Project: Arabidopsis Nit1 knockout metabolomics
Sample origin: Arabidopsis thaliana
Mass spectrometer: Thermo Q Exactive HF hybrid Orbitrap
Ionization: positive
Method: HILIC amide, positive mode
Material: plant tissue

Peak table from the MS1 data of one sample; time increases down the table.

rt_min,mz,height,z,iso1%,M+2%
2.15,90.0551,6.5e5,-,-,-
2.15,296.1709,5.8e5,-,-,-
2.16,342.1046,4.9e6,1,13,7
2.16,369.1914,4.4e6,1,21,-
2.16,364.1972,3.4e6,1,19,-
2.16,118.0653,2.1e6,-,-,-
2.16,330.1917,1.4e6,1,17,-
2.16,323.0888,1.2e6,-,-,-
2.16,323.1242,9.4e5,1,17,-
2.16,392.0751,7.4e5,-,-,-
2.16,324.0936,7.3e5,-,-,-
2.16,370.0961,6.5e5,1,28,-
2.16,306.0976,5.6e5,-,-,-
2.20,387.2019,4.6e6,1,19,-
2.20,223.0539,4.6e6,1,12,3
2.20,165.1277,3.9e6,1,13,-
2.20,155.1544,3.6e6,1,8,-
2.20,189.1276,3.0e6,1,13,-
2.20,183.1383,2.2e6,1,12,-
2.20,107.0857,1.9e6,1,11,-
2.20,180.0869,1.9e6,-,-,-
2.20,167.1069,1.3e6,1,10,-
2.20,285.1337,1.2e6,-,-,-
2.20,92.0370,9.6e5,-,-,-
2.20,85.0286,9.3e5,-,-,-
2.20,121.1013,9.0e5,-,-,-
2.20,192.1056,8.7e5,-,-,-
2.20,432.2598,8.3e5,1,30,-
2.20,350.1815,7.3e5,1,36,-
2.20,409.1837,7.2e5,-,-,-
2.21,285.0974,2.4e6,1,11,-
2.21,147.1170,1.7e6,1,17,-
2.21,149.0964,1.5e6,1,12,-
2.21,425.1579,1.4e6,1,22,-
2.21,123.0806,1.4e6,-,-,-
2.21,401.1376,8.7e5,-,-,-
2.21,123.0443,6.4e5,-,-,-
2.21,105.0701,6.3e5,-,-,-
2.21,323.0534,5.8e5,-,-,-
2.21,97.0650,5.7e5,-,-,-
2.21,437.1214,5.5e5,-,-,-
2.21,205.0710,7.1e5,-,-,-
2.21,131.9917,6.0e5,-,-,-
2.21,128.3645,5.6e5,-,-,-
2.22,103.9557,1.9e6,-,-,-
2.22,322.3068,1.6e6,-,-,-
2.22,136.0619,1.3e6,-,-,-
2.22,480.1595,1.1e6,1,29,-
2.22,105.9539,8.0e5,-,-,-
2.22,123.9645,5.8e5,-,-,-
2.22,266.0333,5.5e5,-,-,-
2.23,399.1519,2.0e6,1,18,-
2.23,121.9664,1.3e6,-,-,-
2.23,280.1395,7.2e5,-,-,-
2.23,479.1514,7.0e5,-,-,-
2.23,148.0792,6.1e5,-,-,-
2.23,77.0389,5.9e5,-,-,-
2.23,294.0824,5.8e5,-,-,-
2.23,137.0963,1.4e6,-,-,-
2.23,214.1019,5.7e5,-,-,-
2.24,102.0551,3.4e6,-,-,-
2.24,214.0804,6.6e5,-,-,-
2.25,243.0862,6.7e5,-,-,-
2.26,561.1611,2.7e6,1,30,-
2.26,133.1013,2.4e6,-,-,-
2.26,310.1323,1.8e6,1,11,-
2.26,404.1558,1.7e6,-,-,-
2.26,269.1023,1.1e6,-,-,-
2.26,282.1551,7.6e5,-,-,-
2.26,253.0646,6.9e5,1,23,-
2.26,286.1289,6.3e5,-,-,-
2.27,158.0272,4.3e6,-,-,-
2.27,214.0779,6.3e5,-,-,-
2.29,252.0726,1.4e6,-,-,-
2.30,88.0759,3.6e6,-,-,-
2.30,400.1069,3.0e6,1,18,-
2.30,359.1706,2.9e6,1,19,-
2.30,366.1190,1.4e6,1,20,-
2.30,207.0654,1.4e6,-,-,-
2.30,92.0370,1.3e6,-,-,-
2.30,191.0817,9.9e5,-,-,-
2.30,319.1504,9.4e5,-,-,-
2.30,155.0605,8.8e5,-,-,-
2.30,142.1229,8.7e5,-,-,-
2.30,189.0397,7.5e5,-,-,-
2.30,176.0709,7.0e5,-,-,-
2.30,197.1175,6.0e5,-,-,-
2.30,438.0626,5.4e5,-,-,-
2.30,171.1382,1.1e6,-,-,-
2.30,167.1545,8.3e5,-,-,-
2.30,171.1211,6.7e5,-,-,-
2.30,338.1814,6.3e5,-,-,-
2.30,135.1170,5.7e5,-,-,-
2.33,103.0578,2.5e6,-,-,-
2.33,131.1625,1.1e6,-,-,-
2.33,327.0936,9.8e5,-,-,-
2.33,365.0495,8.1e5,-,-,-
2.34,316.2123,2.6e6,1,19,-
2.34,349.1035,1.0e6,-,-,-
2.34,387.1294,5.9e5,-,-,-
